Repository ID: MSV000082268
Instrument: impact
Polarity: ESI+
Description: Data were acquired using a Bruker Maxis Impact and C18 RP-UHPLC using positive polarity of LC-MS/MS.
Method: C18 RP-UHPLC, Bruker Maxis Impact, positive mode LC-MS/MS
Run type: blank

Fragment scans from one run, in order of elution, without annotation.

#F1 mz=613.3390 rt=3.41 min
high, over 20% | 613.340
low, up to 5% | 610.318

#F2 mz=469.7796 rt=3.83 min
high, over 20% | 447.234	133.085	89.060

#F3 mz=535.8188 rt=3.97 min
high, over 20% | 177.115	166.094	133.086

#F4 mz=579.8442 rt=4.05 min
high, over 20% | 177.110	166.090	144.071	133.084	89.058

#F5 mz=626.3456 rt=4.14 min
high, over 20% | 624.035	623.032
mid, 5 to 20% | 622.027	541.008
low, up to 5% | 626.348	559.018	542.011	540.004	478.997	477.997	477.001	456.987	393.972	133.085

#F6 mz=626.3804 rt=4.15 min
high, over 20% | 624.035	623.034
mid, 5 to 20% | 541.008
low, up to 5% | 622.030	559.016	542.013	540.007	478.995	477.003	456.991	133.084

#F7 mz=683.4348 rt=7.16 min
high, over 20% | 353.267
mid, 5 to 20% | 683.440	354.266

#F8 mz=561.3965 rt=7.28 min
high, over 20% | 561.398
low, up to 5% | 355.217

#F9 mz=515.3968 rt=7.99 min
high, over 20% | 405.254	387.241	350.758	350.258	331.216	313.205	231.143	223.049
mid, 5 to 20% | 388.247	351.262	332.218	313.271	295.195	240.148	167.022	149.013	131.000	112.028

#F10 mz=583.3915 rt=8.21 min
high, over 20% | 583.394	325.217
mid, 5 to 20% | 459.200	417.221
low, up to 5% | 580.894	447.295	417.718

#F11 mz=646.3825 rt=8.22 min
high, over 20% | 326.220	325.217	261.148	217.122	161.059
mid, 5 to 20% | 367.226	262.152	218.125	177.090	175.111
low, up to 5% | 391.227	269.152	205.085

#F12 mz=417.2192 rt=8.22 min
high, over 20% | 325.216
mid, 5 to 20% | 327.218	326.219
low, up to 5% | 116.987
